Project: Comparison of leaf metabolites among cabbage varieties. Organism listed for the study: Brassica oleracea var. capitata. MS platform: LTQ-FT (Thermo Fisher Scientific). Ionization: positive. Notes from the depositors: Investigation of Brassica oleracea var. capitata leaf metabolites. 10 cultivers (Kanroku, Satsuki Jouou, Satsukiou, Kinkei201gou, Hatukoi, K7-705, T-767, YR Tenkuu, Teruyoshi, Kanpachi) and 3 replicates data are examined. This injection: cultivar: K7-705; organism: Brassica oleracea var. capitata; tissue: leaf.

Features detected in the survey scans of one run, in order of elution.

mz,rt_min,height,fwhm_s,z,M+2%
703.509,33.19,1.3e4,28,-,-
819.414,33.19,8.7e3,26,-,-
818.396,33.19,8.7e3,18,-,-
1147.757,33.19,8.1e3,18,-,-
381.035,33.26,2.8e4,12,-,-
495.114,33.26,1.9e4,61,-,-
309.997,33.26,1.6e4,83,-,-
1123.749,33.26,7.0e3,18,-,-
376.022,33.26,6.5e3,10,-,-
249.206,33.29,1.7e4,12,-,-
541.280,33.33,2.7e4,26,-,-
223.597,33.33,1.1e4,119,-,-
657.264,33.33,9.7e3,36,-,-
709.447,33.33,8.8e3,18,-,-
811.439,33.33,8.6e3,49,-,-
382.029,33.36,2.4e4,36,-,-
726.345,33.36,1.1e4,12,-,-
239.212,33.36,9.6e3,36,-,-
727.330,33.36,7.7e3,46,-,-
812.418,33.39,1.2e4,87,-,-
726.377,33.39,8.8e3,16,-,-
540.928,33.39,8.3e3,22,-,-
376.043,33.43,4.5e4,18,-,-
705.525,33.43,1.2e4,32,-,-
1120.642,33.43,6.8e3,28,-,-
470.357,33.53,3.9e4,687,-,-
611.264,33.56,6.3e3,22,-,-
1124.723,33.56,6.3e3,12,-,-
551.351,33.59,2.6e4,30,-,-
610.274,33.59,1.5e4,16,-,-
834.407,33.59,8.3e3,26,-,-
1124.612,33.66,8.9e3,18,-,-
612.289,33.66,8.5e3,34,-,-
611.214,33.70,7.3e3,12,-,-
235.185,33.73,1.7e4,14,-,-
224.185,33.73,1.7e4,20,-,-
626.278,33.73,8.5e3,48,-,-
695.464,33.76,1.5e4,44,-,-
376.021,33.76,7.6e3,79,-,-
239.212,33.80,9.1e3,16,-,-
241.074,33.83,9.8e3,18,-,-
688.499,33.83,9.3e3,14,-,-
315.093,33.86,1.4e4,66,-,-
711.480,33.86,9.0e3,18,-,-
381.035,33.90,3.4e4,42,-,-
249.206,33.90,1.9e4,18,-,-
611.276,33.90,8.3e3,18,-,-
609.238,33.90,7.4e3,48,-,-
834.504,33.90,7.2e3,18,-,-
850.409,33.93,1.0e4,8,-,-
726.325,33.96,1.8e4,159,-,-
198.185,33.96,1.1e4,26,-,-
308.000,34.00,1.7e4,26,-,-
540.926,34.00,6.1e3,32,-,-
729.526,34.03,9.2e3,28,-,-
1104.704,34.07,1.4e4,18,-,-
545.944,34.07,1.3e4,26,-,-
727.328,34.07,7.6e3,38,-,-
1118.795,34.07,7.0e3,44,-,-
703.509,34.10,1.4e4,56,-,-
224.185,34.10,1.4e4,16,-,-
1101.736,34.10,1.2e4,8,-,-
725.495,34.10,1.1e4,50,-,-
810.954,34.13,8.6e3,54,-,-
249.206,34.17,1.8e4,10,-,-
315.093,34.17,1.7e4,52,-,-
324.207,34.17,9.1e3,50,-,-
540.604,34.17,7.9e3,48,-,-
726.344,34.17,7.8e3,28,-,-
382.029,34.20,2.4e4,22,-,-
705.525,34.20,1.1e4,54,-,-
852.561,34.23,7.2e3,20,-,-
611.287,34.27,4.6e4,1484,-,-
608.267,34.27,1.2e4,12,-,-
540.593,34.27,1.1e4,216,-,-
223.598,34.27,9.1e3,48,-,-
235.173,34.27,7.8e3,91,-,-
1118.647,34.30,2.3e4,462,-,-
309.997,34.30,1.8e4,18,-,-
728.366,34.30,9.9e3,69,-,-
730.538,34.33,7.9e3,16,-,-
381.035,34.37,3.6e4,22,-,-
308.000,34.37,1.8e4,18,-,-
266.236,34.37,6.9e3,38,-,-
249.206,34.40,1.8e4,24,-,-
378.018,34.40,9.0e3,36,-,-
198.185,34.40,8.0e3,12,-,-
235.185,34.40,7.0e3,22,-,-
381.035,34.50,3.2e4,10,-,-
377.032,34.50,1.9e4,165,-,-
1146.753,34.50,1.3e4,12,-,-
811.876,34.50,6.5e3,32,-,-
376.021,34.54,7.5e3,32,-,-
540.622,34.54,6.5e3,32,-,-
224.186,34.57,1.6e4,18,-,-
727.330,34.60,8.7e3,14,-,-
241.074,34.67,9.6e3,76,-,-
612.289,34.67,7.5e3,28,-,-
931.429,34.70,2.3e4,10,-,-
382.029,34.74,2.6e4,34,-,-
597.327,34.77,1.2e4,24,-,-
640.286,34.77,1.1e4,20,-,-
575.503,34.77,1.1e4,8,-,-
611.263,34.81,7.2e3,44,-,-
380.037,34.84,1.8e4,20,-,-
609.315,34.84,6.7e3,68,-,-
546.277,34.87,1.2e4,36,-,-
379.029,34.87,1.2e4,88,-,-
811.902,34.87,9.7e3,54,-,-
228.196,34.91,3.4e4,12,-,-
379.046,34.91,7.3e3,36,-,-
249.206,34.94,2.3e4,20,-,-
541.613,34.94,1.1e4,52,-,-
540.622,34.94,8.5e3,16,-,-
309.997,34.97,1.8e4,56,-,-
1123.718,34.97,1.3e4,62,-,-
1101.766,34.97,9.3e3,78,-,-
609.237,34.97,8.3e3,54,-,-
377.046,34.97,7.8e3,22,-,-
812.422,35.00,1.1e4,22,-,-
834.406,35.00,9.3e3,50,-,-
381.029,35.00,6.4e3,22,-,-
726.376,35.04,1.0e4,24,-,-
142.097,35.04,7.2e3,20,-,-
1495.724,35.07,1.5e4,373,-,-
1118.795,35.07,7.4e3,38,-,-
551.329,35.07,6.8e3,34,-,-
707.434,35.10,7.8e3,10,-,-
235.186,35.10,6.0e3,12,-,-
308.000,35.13,2.1e4,18,-,-
343.266,35.13,6.3e3,20,-,-
540.604,35.17,1.2e4,18,-,-
224.185,35.20,1.6e4,46,-,-
378.018,35.20,7.4e3,24,-,-
834.504,35.24,1.1e4,30,-,-
574.490,35.24,1.1e4,50,-,-
1134.747,35.24,6.3e3,12,-,-
249.206,35.27,2.7e4,18,-,-
495.114,35.27,1.5e4,24,-,-
241.074,35.27,9.9e3,14,-,-
727.509,35.30,1.5e4,50,-,-
812.420,35.30,9.5e3,12,-,-
818.397,35.30,7.6e3,12,-,-
1124.755,35.33,7.6e3,26,-,-
376.021,35.37,1.3e4,40,-,-
811.440,35.37,7.5e3,26,-,-
709.466,35.37,6.8e3,20,-,-
381.035,35.40,3.7e4,56,1,12
249.206,35.40,2.1e4,8,-,-
308.000,35.40,2.0e4,24,-,-
727.329,35.40,6.3e3,20,-,-
198.185,35.44,1.3e4,78,-,-
696.468,35.44,8.1e3,28,-,-
1119.797,35.44,6.6e3,28,-,-
541.281,35.47,3.5e4,100,-,-
551.351,35.47,3.4e4,86,-,-
315.093,35.47,1.4e4,24,-,-
1124.603,35.47,1.4e4,30,-,-
575.502,35.47,1.4e4,48,-,-
608.267,35.47,1.3e4,40,-,-
324.207,35.47,1.1e4,14,-,-
382.029,35.50,2.6e4,30,-,-
541.615,35.50,9.3e3,30,-,-
612.289,35.50,8.2e3,32,-,-
702.474,35.50,7.2e3,18,-,-
309.997,35.54,1.6e4,12,-,-
379.044,35.54,1.3e4,30,-,-
745.501,35.54,9.7e3,32,-,-
685.496,35.54,9.5e3,40,-,-
1102.620,35.57,1.2e4,121,-,-
381.035,35.60,3.4e4,16,-,-
224.185,35.60,1.2e4,14,-,-
836.538,35.60,1.0e4,32,-,-
609.238,35.60,9.5e3,66,-,-
712.488,35.60,8.4e3,30,-,-
377.046,35.64,1.1e4,36,-,-
540.927,35.64,9.1e3,24,-,-
695.464,35.67,1.9e4,78,-,-
597.487,35.70,1.1e4,34,-,-
1120.662,35.70,9.1e3,16,-,-
345.282,35.70,7.2e3,20,-,-
315.093,35.74,1.7e4,12,-,-
540.621,35.74,7.9e3,28,-,-
812.419,35.77,1.3e4,55,-,-
810.454,35.77,9.3e3,20,-,-
381.026,35.77,6.8e3,40,-,-
382.029,35.80,2.8e4,46,-,-
657.265,35.80,7.7e3,54,-,-
551.351,35.87,3.3e4,36,-,-
381.035,35.87,2.6e4,8,-,-
308.000,35.87,1.8e4,12,-,-
811.439,35.91,6.1e3,10,-,-
705.526,35.94,1.3e4,50,-,-
1101.632,35.94,1.2e4,16,-,-
810.937,35.97,1.6e4,36,-,-
1147.758,35.97,1.1e4,66,-,-
609.302,36.01,2.8e4,1377,-,-
1119.651,36.01,1.7e4,100,-,-
714.515,36.01,1.2e4,14,-,-
376.021,36.01,8.9e3,26,-,-
